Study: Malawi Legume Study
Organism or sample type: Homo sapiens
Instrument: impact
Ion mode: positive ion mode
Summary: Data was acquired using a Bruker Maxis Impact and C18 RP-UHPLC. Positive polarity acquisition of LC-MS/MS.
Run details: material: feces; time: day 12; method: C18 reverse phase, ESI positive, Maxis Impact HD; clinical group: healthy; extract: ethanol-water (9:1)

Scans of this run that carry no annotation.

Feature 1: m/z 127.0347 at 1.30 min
Small (below 5%)	85.9463 85.9638 100.0752 105.0208 108.0448 109.0276 114.0273
Medium (5-25%)	102.9685
Large (above 25% of base peak)	84.9595 127.0385

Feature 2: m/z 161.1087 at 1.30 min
Small (below 5%)	112.9900 128.0631 131.9712 136.9967 151.0659
Medium (5-25%)	125.0141 134.9464 143.0730 145.0869
Large (above 25% of base peak)	144.0791

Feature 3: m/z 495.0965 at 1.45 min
Medium (5-25%)	140.0661 161.0091 167.0244 209.0129 227.0205 245.0273 246.0385 263.0446 276.0448 315.0350 324.9678 341.0416 345.0036 353.0536 358.0512 359.7120 365.3557 388.3332 437.0157 466.9984 476.3451
Large (above 25% of base peak)	361.0600

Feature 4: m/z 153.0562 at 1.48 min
Medium (5-25%)	79.0576 108.0535 110.0143 119.0170 128.9574 131.9492 134.9094 134.9388 140.9648 142.0205 146.9899 153.0593
Large (above 25% of base peak)	107.0483

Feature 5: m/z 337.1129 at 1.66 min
Medium (5-25%)	124.9858 127.0339 141.0894 149.0394 159.0115 207.1277 216.9677 245.0195 251.0197 260.9547 261.3013 267.1535 268.9518 271.0991 272.8974 285.1030 306.0590 315.3939 329.1591 330.9250 335.1151
Large (above 25% of base peak)	206.1180

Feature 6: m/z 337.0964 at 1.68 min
Medium (5-25%)	79.0564 130.0663 146.0135 177.0184 205.2323 206.1664 223.1486 225.1816 227.9963 238.9289 241.0353 246.9199 255.7635 256.9836 257.1021 264.0062 273.8569 282.0341 302.6728 322.9177 330.9323
Large (above 25% of base peak)	206.1172

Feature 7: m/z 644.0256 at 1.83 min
Large (above 25% of base peak)	113.0576 126.0267 243.0485 245.9411 273.9100 295.0712 303.1896 305.9599 341.0911 374.9826 376.9402 380.9576 387.8447 390.9155 433.8807 436.1025 520.0721 522.9297 525.2563 542.3635 544.2025 602.0564

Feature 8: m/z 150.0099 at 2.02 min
Large (above 25% of base peak)	80.9928 90.9782 98.9779 126.0062 133.1049 137.0248 140.0329 146.9945 148.0295

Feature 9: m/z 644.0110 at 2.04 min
Medium (5-25%)	212.0995 243.0299 261.1028 286.0901 346.3397 370.9062 427.5226 441.1669 441.4926 449.1735 454.7451 464.7898 493.3678 503.9606 508.3081 510.5279 517.7869 547.8450 563.3461 566.1360 641.0124
Large (above 25% of base peak)	644.0062

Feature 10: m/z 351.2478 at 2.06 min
Medium (5-25%)	103.0769 107.0488 128.1040 149.0595 158.9277 191.0237 204.0503 207.1211 208.0549 244.9194 247.9327 252.9582 279.9726 288.8813 291.1651 312.9489 333.3943 340.8928 349.1588 349.1877
Large (above 25% of base peak)	206.1169 351.2477

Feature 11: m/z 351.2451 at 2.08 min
Small (below 5%)	86.0827 145.1340 201.0812 210.0347 249.1655 257.0832 285.1720 325.9707 333.0078 340.9765
Medium (5-25%)	128.1057 134.8452 144.0582 201.0055 207.1145 226.9316 240.0973 285.1092 328.9398 333.2200
Large (above 25% of base peak)	206.1187 351.2466

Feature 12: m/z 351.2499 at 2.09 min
Medium (5-25%)	108.0538 145.1362 147.9674 149.0608 190.1043 198.9592 205.1300 245.1543 256.9517 261.9173 278.0402 291.1565 299.0039 306.0081 321.0083 325.3283 341.0325 349.1448 349.1990
Large (above 25% of base peak)	206.1155 207.1189 351.2449

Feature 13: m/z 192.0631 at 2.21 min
Small (below 5%)	79.0193 123.0062 129.0523 143.9459 151.0934 167.0133 172.0741
Medium (5-25%)	118.0646 128.0489 132.0411 147.0622 168.0223 168.9873 174.0536
Large (above 25% of base peak)	146.0591 192.0646

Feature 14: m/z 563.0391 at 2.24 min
Small (below 5%)	235.9887 292.9335 384.9730 426.3821
Medium (5-25%)	162.9257 271.0337 277.1137 290.0091 292.9505 294.0157 295.0091 311.0258 316.0428 344.9854 363.0111 377.9692 420.2550 420.9294 434.0662 516.3188 560.2533
Large (above 25% of base peak)	293.0144

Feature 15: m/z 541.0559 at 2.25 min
Small (below 5%)	116.0267 200.1060 222.0898 237.8193 266.0023 270.1578 271.1700 326.9677 377.0788 400.1239 401.0458 470.0694 476.1628 480.9927 500.4664 511.3225
Medium (5-25%)	272.0322 273.0264 312.9647 376.4153
Large (above 25% of base peak)	156.0109 271.0308

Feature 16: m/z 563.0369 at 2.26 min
Small (below 5%)	108.0411 145.1006 337.0979 380.9803 399.0882 426.0309
Medium (5-25%)	105.0369 116.0268 216.9579 253.9881 271.0331 296.0299 297.0094 311.0275 339.2286 418.1353 447.2550 448.9668 451.1761 496.3893
Large (above 25% of base peak)	293.0137 294.0146

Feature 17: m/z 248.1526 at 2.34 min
Medium (5-25%)	84.0814 97.0182 129.1401 150.9721 157.1269 161.0983 171.0510 178.0085 179.0838 204.0339 204.1105 210.0711 213.1722 223.0210 227.1442 229.2038 239.1142 241.9358
Large (above 25% of base peak)	155.1171 225.0908 226.0929 248.1565

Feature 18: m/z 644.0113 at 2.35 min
Medium (5-25%)	258.9683 308.9409 324.0467 326.9944 331.1640 335.0535 363.0444 370.3369 375.0656 401.0466 414.4801 422.8455 442.9330 480.1079 490.8217 497.4930 511.4458 514.2596 514.8763 540.7448 600.5543
Large (above 25% of base peak)	644.0130

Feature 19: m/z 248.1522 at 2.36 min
Medium (5-25%)	91.0570 120.0431 129.1337 131.0504 157.0061 163.0355 172.1422 200.0774 206.9455 210.0662 211.0766 212.1791 214.9931 226.0918 227.1504 228.1135 230.1972 232.9543
Large (above 25% of base peak)	155.1173 225.0905 229.2051 248.1507

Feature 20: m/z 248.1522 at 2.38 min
Small (below 5%)	110.0978 112.1166 181.0698 190.0314 199.0812
Medium (5-25%)	107.0507 119.0520 124.0711 129.1391 155.1150 156.1221 179.0839 197.0953 197.1306 198.1366 204.0967 207.0816 210.0639 226.0967
Large (above 25% of base peak)	225.0900 229.2010 248.1535

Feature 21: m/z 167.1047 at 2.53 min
Medium (5-25%)	102.9697 119.0908 126.9526 128.0243 143.9977 145.0677 149.0707 150.0498 150.0639 161.9886 162.0130
Large (above 25% of base peak)	84.9599 125.9830 167.1056

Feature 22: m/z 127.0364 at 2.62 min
Medium (5-25%)	84.9547 86.0195 99.0508 102.9689 102.9928 108.0498 113.0280
Large (above 25% of base peak)	127.0395

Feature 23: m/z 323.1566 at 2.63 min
Medium (5-25%)	123.1183 125.0626 136.0735 165.0730 170.9652 173.0476 182.0230 183.0809 191.0952 215.0089 240.9694 243.0671 245.1373 253.0544 260.9165 267.0714 278.1139 288.9654 295.0689
Large (above 25% of base peak)	124.0732 164.0717 182.0799

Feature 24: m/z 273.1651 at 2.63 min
Medium (5-25%)	92.0495 112.9906 159.0068 168.9891 172.0022 173.0100 195.0184 227.0508 243.0836 245.7938 250.9380 251.0155 270.0276 271.2877
Large (above 25% of base peak)	273.1679

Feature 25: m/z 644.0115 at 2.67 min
Small (below 5%)	140.0698
Medium (5-25%)	103.1212 187.1120 213.0498 253.9598 259.9999 335.0129 349.9882 363.4419 389.1335 428.4951 478.1114 482.0352 507.1384 521.7661 556.4966 588.3027 596.2373 602.0247 640.9992 641.0392
Large (above 25% of base peak)	644.0085

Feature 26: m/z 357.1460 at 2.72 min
Medium (5-25%)	124.0761 127.1025 135.0785 139.0741 219.0327 227.0846 230.0934 235.0802 237.9962 256.0927 261.1575 263.0782 273.0450 285.0623 287.9549 297.0806 298.8932 300.0034 307.1291 332.2332 355.2885
Large (above 25% of base peak)	357.1481

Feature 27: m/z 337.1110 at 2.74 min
Medium (5-25%)	80.9481 155.0433 192.9677 206.1039 218.9359 236.0575 243.0033 260.9443 262.9001 279.1565 291.1588 296.9314 309.0715 326.7150 332.9193 335.1652
Large (above 25% of base peak)	197.1273 198.0140 205.1022 313.1988 317.1538 331.2134

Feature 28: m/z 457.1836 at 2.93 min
Small (below 5%)	140.0662 219.1154 249.0928 260.9233 272.0805 286.1611 306.0951 313.7024 367.1807 403.4728 406.2564 434.8441 439.8051
Medium (5-25%)	136.0714 164.0720 186.0642 228.0783 314.0861 333.1026 405.9619 457.1865
Large (above 25% of base peak)	332.0986

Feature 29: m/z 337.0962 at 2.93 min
Medium (5-25%)	118.0789 125.0588 125.0930 128.0697 130.0373 140.9838 147.0295 180.1018 182.0204 183.0842 193.1339 208.1200 215.1282 276.8993 298.0852 317.0500 324.1395 331.1783
Large (above 25% of base peak)	136.0761 164.0719 182.0783 306.1056

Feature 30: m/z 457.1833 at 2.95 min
Small (below 5%)	136.0738 150.0883 229.0733 328.1022 332.0168 395.1956
Medium (5-25%)	140.0686 154.9311 182.0831 228.0755 262.2736 266.0793 266.9081 304.1815 306.9987 315.0862 347.0969 366.0307 413.0485 451.9650
Large (above 25% of base peak)	332.0978 333.1010

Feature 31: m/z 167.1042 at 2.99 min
Medium (5-25%)	102.9716 120.9796 124.0835 125.9894 143.9973 149.0207 156.9767 161.9883 162.0053 167.1079
Large (above 25% of base peak)	84.9605

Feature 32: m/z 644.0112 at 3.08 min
Medium (5-25%)	133.0984 186.0669 270.9908 307.9741 320.8757 325.0015 325.0816 387.1773 413.4479 419.9031 428.1313 433.1990 469.9573 491.9454 493.6686 502.2422 548.4922 563.6497 614.7460 631.7877 637.2661
Large (above 25% of base peak)	644.0125

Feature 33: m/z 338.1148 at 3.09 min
Medium (5-25%)	115.0760 124.0720 136.0799 137.0810 160.9672 165.0767 167.0771 181.8305 184.0886 216.0551 220.9832 230.9162 268.9564 285.0496 288.0050 294.0091 300.2165 313.2050 321.2147 334.1956
Large (above 25% of base peak)	164.0733 182.0831

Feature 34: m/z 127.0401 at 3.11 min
Medium (5-25%)	108.0184 120.9790
Large (above 25% of base peak)	84.9603 102.9706 127.0391

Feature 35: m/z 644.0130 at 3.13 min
Medium (5-25%)	132.9671 179.0056 212.9201 228.0578 329.1500 337.1033 345.2022 366.7730 371.2211 398.9463 486.1678 492.9214 510.5680 514.9531 545.3506 552.7967 568.4722 583.9998 602.0075 617.7023 623.1102
Large (above 25% of base peak)	644.0112

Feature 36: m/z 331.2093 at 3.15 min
Small (below 5%)	160.9784 168.0398 236.1588 288.9734
Medium (5-25%)	91.0545 124.0789 175.0318 178.0930 186.0106 207.0010 207.0964 214.8926 265.0434 290.9438 298.8005 313.0470 318.3467 326.1727 327.9424 329.1979
Large (above 25% of base peak)	149.0611 331.2122

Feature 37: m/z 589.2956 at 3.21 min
Small (below 5%)	83.0888 86.0261 162.9274 180.1035 197.0659 247.0357 281.0814 287.0082 331.2215 343.1104 346.3392 433.9357 441.9427 452.2138 460.0460 524.1917
Medium (5-25%)	211.1217 269.1258 587.2950 589.3038
Large (above 25% of base peak)	343.1658 344.1687

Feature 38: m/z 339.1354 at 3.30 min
Small (below 5%)	136.0777 140.0659 142.0258 143.0468 156.0334 159.0882 173.1591 181.0844 229.0701 236.9728 237.9075 240.1357 254.0920 257.0909 295.1722 296.0432 337.0457
Medium (5-25%)	217.7557 245.0003 255.0004 337.1644
Large (above 25% of base peak)	337.1050

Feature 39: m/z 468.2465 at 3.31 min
Medium (5-25%)	137.0071 166.0863 179.0831 210.1037 211.9680 247.1787 271.1410 283.1857 285.1623 328.1609 343.1191 343.1640 344.1359 345.1591 355.0393 368.9586 374.3216 376.2887 425.3507 442.7292
Large (above 25% of base peak)	344.1747 468.2515

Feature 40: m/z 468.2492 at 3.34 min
Medium (5-25%)	86.0993 166.0848 176.0701 210.1251 212.1322 225.1411 272.1411 302.1559 334.3532 343.1618 345.0911 345.1804 347.1349 387.4744 388.1609 405.0996 424.2181 450.0452 466.2508
Large (above 25% of base peak)	285.1614 344.1720 468.2528

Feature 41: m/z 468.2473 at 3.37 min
Medium (5-25%)	99.0699 200.9012 209.1046 211.1293 225.1269 227.1547 269.1270 270.1384 271.1551 281.9635 283.1387 343.1666 344.1203 351.9298 394.4529 414.8685 423.3742 465.8577
Large (above 25% of base peak)	285.1597 344.1719 345.1750 468.2505

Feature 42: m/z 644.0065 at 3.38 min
Medium (5-25%)	86.0958 133.0703 203.1071 214.1372 231.0482 259.0462 336.1641 358.2501 380.2758 389.9308 415.1729 440.2308 506.0188 527.3174 527.8893 550.1730 551.0428 575.8889 581.0529 619.8666 641.0369
Large (above 25% of base peak)	644.0126

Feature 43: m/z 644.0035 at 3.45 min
Medium (5-25%)	164.0701 165.0873 227.1111 260.2931 318.8603 334.9462 338.1077 389.0045 390.0404 390.8905 433.0041 452.9201 524.4407 526.7822 557.4746 562.9601 564.9827 599.1651 622.3069 638.0013 641.5080
Large (above 25% of base peak)	644.0101

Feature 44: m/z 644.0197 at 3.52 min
Medium (5-25%)	164.1119 235.1174 245.0102 299.1435 341.1512 384.8328 395.2973 466.0147 467.0851 472.7672 473.2666 506.3148 511.9279 525.2199 528.8764 550.2461 555.9142 638.7466 641.0284 642.2606 642.3135
Large (above 25% of base peak)	644.0132

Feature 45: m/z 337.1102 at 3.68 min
Medium (5-25%)	105.1217 126.0895 164.0762 191.1173 201.0112 223.9518 256.9065 274.9799 277.1412 281.0939 287.0891 296.0350 310.7176 313.9838 322.1888 324.0566 326.1407
Large (above 25% of base peak)	125.0837 315.1334 324.1422 325.1430 331.2203

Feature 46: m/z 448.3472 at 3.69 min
Medium (5-25%)	128.0766 185.1323 210.0586 224.9931 245.0544 268.8804 299.9731 300.0417 304.8955 310.9133 328.9197 347.1465 359.2420 383.6784 388.1183 428.2817 429.0685 432.0717 446.6712 448.3422
Large (above 25% of base peak)	430.3304 431.3333

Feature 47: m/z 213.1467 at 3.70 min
Small (below 5%)	149.9431 194.9455
Medium (5-25%)	125.9725 143.9989 161.0447 162.0079 171.0088 172.9575 177.0095 179.0245 201.0611 206.9781 208.0701
Large (above 25% of base peak)	213.1442

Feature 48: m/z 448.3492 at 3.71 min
Medium (5-25%)	128.0719 131.0610 138.0933 159.0293 199.0824 225.0865 228.9749 273.2129 329.8987 348.0246 363.2949 380.1052 399.0886 400.1772 409.0958 414.1752 415.3393 424.0288 425.2065 431.0464 431.3343
Large (above 25% of base peak)	430.3318

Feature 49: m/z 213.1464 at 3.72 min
Medium (5-25%)	84.9594 106.9627 132.8934 136.1184 143.9961 149.9372 152.9748 154.9118 155.1036 156.9769 166.0029 167.1335 171.9952 175.0446 177.0499 180.0254 183.0674 183.9111 187.0048 191.0369 195.1464
Large (above 25% of base peak)	213.1470

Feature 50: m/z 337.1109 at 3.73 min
Medium (5-25%)	122.0985 161.0990 199.0732 228.1250 241.1206 241.9891 277.0055 291.0140 302.3362 303.1384 304.0068 311.9619 315.8854 316.1338 325.1389 327.0809 328.9203 329.1227 335.1558 335.2149
Large (above 25% of base peak)	315.1407 324.1416

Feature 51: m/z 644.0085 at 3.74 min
Medium (5-25%)	86.0974 136.0777 195.1131 196.0621 231.1048 249.1574 294.1618 354.1463 362.0253 442.4319 445.1588 445.8309 478.0919 481.0314 510.2116 522.2237 524.0109 593.9745 622.0206 641.7902 642.0411
Large (above 25% of base peak)	644.0087

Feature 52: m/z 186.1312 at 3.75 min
Small (below 5%)	139.0836 181.0104
Medium (5-25%)	79.0200 84.9589 89.0452 127.0947 137.0318 139.1109 145.1049 151.1319 160.0212 163.0037 163.0558 163.9457 164.1213 167.1468 171.0853 176.1870 182.1237 186.1311
Large (above 25% of base peak)	163.1132 181.1209

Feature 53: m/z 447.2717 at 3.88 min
Medium (5-25%)	108.0578 131.0540 147.1125 166.0853 193.1216 224.1086 231.0113 244.0253 250.9736 306.9023 333.1086 334.1465 345.9824 355.9055 370.0077 396.0477 396.0825 401.0541 407.0011 415.4621 421.1940
Large (above 25% of base peak)	447.2760

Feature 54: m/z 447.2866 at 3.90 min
Medium (5-25%)	86.0868 125.0596 136.0748 149.0639 160.9814 176.9756 200.0258 282.9987 288.1633 288.9160 293.0651 339.0084 346.7461 376.4377 384.0853 389.1152 390.7268 393.0025 403.7153 427.1628 431.1763
Large (above 25% of base peak)	447.2876

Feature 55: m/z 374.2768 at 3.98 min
Small (below 5%)	119.0861 133.1003 145.1004 147.1154 161.1335 167.1080 173.1326 215.1803 225.1648 227.1785 241.1946 245.1505 247.1715 259.1700 337.2536 357.2668
Medium (5-25%)	159.1172 171.1191 213.1644 356.2677 374.2768
Large (above 25% of base peak)	355.2632

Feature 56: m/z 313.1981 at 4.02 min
Medium (5-25%)	99.9914 123.0453 150.9858 153.0838 159.0087 167.0215 204.9839 211.1377 217.0422 221.1121 224.0489 235.9871 248.9003 260.0459 267.1660 272.1411 277.2151 289.9494 294.1681 297.0430
Large (above 25% of base peak)	149.0582 313.2002

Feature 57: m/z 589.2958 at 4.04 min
Small (below 5%)	165.0784 211.1229 219.9514 299.1417 345.1758 346.1867 348.2161 395.2290 413.2352 449.2631 464.2191 465.2181 467.2351 468.2724 529.2079 545.2091 547.2376 587.2617
Medium (5-25%)	344.1687 466.2339 589.3021
Large (above 25% of base peak)	343.1649

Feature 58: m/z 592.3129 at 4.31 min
Small (below 5%)	164.0732 196.0928 302.1627 342.1613 422.2422 464.2269 465.2248
Medium (5-25%)	124.0800 180.1012 211.1238 303.1668 333.1786 344.1691 345.1770 346.1883 466.2375 467.2359 589.3043 590.3091
Large (above 25% of base peak)	301.1519 343.1646 592.3174

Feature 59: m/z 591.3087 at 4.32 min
Small (below 5%)	120.0791 211.1209 241.1244 273.1659 287.1392 302.1538 304.1819 345.1713 347.1931 406.2074 502.4602
Medium (5-25%)	180.1030 303.1666 346.1920 464.2114 465.2275 466.2310 467.2413 589.3005
Large (above 25% of base peak)	301.1537 343.1650 344.1709

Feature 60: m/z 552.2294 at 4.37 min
Medium (5-25%)	161.1323 195.0042 305.6940 307.2447 321.0336 337.1086 357.2830 367.0723 395.2242 397.2310 403.0851 414.2376 450.2417 493.1995 512.2158 513.2195 552.2338
Large (above 25% of base peak)	413.2358 431.2450 511.2015 529.2179 530.2204

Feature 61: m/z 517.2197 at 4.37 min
Medium (5-25%)	79.0532 119.0863 142.9112 143.9338 201.1650 202.2163 253.0718 258.9769 304.1366 308.1241 353.1715 355.9675 392.8870 421.1163 448.9818 463.0795 469.1140 470.2000 473.1748 481.1837
Large (above 25% of base peak)	142.9385 517.2196

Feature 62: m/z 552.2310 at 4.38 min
Small (below 5%)	263.0893 350.1772 530.1296 531.1593
Medium (5-25%)	175.1428 255.0936 292.1472 396.2233 414.2419 431.2503 432.2568 449.2457 493.1895 494.1991 512.2086 513.2162 531.2281
Large (above 25% of base peak)	395.2285 413.2359 511.1996 529.2155 530.2129

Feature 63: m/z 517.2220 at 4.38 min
Medium (5-25%)	139.9524 142.8531 151.1114 188.9420 226.1405 270.1072 303.1628 306.2236 319.1384 337.2424 381.3160 389.0713 399.3353 421.7390 426.1631 433.4339 463.2540 494.8254 502.3137 514.3509
Large (above 25% of base peak)	142.9393 517.2250
